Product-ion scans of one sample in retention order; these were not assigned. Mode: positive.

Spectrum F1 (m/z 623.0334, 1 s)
331.9500 12
393.9709 26
413.9788 15
415.9725 15
455.9874 20
475.9931 19
477.9895 37
540.0054 100
558.0189 32
623.0305 92

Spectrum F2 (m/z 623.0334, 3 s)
393.9679 26
413.9742 15
415.9682 13
455.9872 20
475.9955 23
477.9886 33
540.0049 100
541.0101 12
558.0175 30
623.0311 88

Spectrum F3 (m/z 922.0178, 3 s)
303.1400 5
667.8846 5
922.0106 100

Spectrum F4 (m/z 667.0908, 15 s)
169.9882 31
185.9606 100
187.9561 15
201.9340 69
203.9337 20
216.9326 15
316.9814 16
332.9599 30
463.9821 13
622.0432 21

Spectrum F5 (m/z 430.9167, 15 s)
112.8940 5
165.9891 6
169.9860 100
171.9904 5
185.9614 37
192.0191 6
201.9348 14
211.9991 5
214.0042 6
316.9763 7

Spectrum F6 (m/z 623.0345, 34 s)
331.9523 21
393.9637 26
413.9765 20
415.9697 15
455.9818 27
475.9971 26
477.9861 49
540.0069 98
558.0143 31
623.0329 100

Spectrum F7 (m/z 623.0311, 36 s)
393.9721 27
413.9750 19
415.9711 15
455.9911 20
475.9948 26
477.9867 32
540.0032 100
541.0068 15
558.0143 29
623.0313 91

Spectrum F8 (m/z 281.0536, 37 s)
121.0974 7
128.0382 6
134.0558 6
136.0336 10
136.0630 100
150.0768 27
151.0850 13
152.0551 70
216.1148 13
244.1209 8

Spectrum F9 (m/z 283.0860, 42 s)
136.0608 47
137.0456 11
137.0641 13
150.0760 18
152.0572 100
153.0387 18
153.0544 17
190.0491 7
198.0562 10
226.0829 12

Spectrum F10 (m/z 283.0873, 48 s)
136.0611 100
137.0392 5
137.0671 11
152.0533 41
168.0624 4
195.1044 7
198.0469 4
226.0802 12

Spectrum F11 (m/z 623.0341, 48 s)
331.9526 13
351.9582 12
393.9690 29
413.9751 16
455.9859 19
475.9926 27
477.9905 38
540.0067 100
558.0150 35
623.0308 73

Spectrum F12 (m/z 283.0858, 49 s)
114.0678 5
134.0549 4
136.0606 100
137.0570 8
150.0766 4
152.0559 53
153.0423 5
188.0862 5
198.0460 9
226.0789 12

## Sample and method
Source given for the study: animalia
MS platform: maXis
Preparation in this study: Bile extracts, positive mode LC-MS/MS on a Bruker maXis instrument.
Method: positive mode LC-MS/MS, maXis
Material: bile
Title: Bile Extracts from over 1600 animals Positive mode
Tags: Bile Acids, Animals, Bile Salts
Accession: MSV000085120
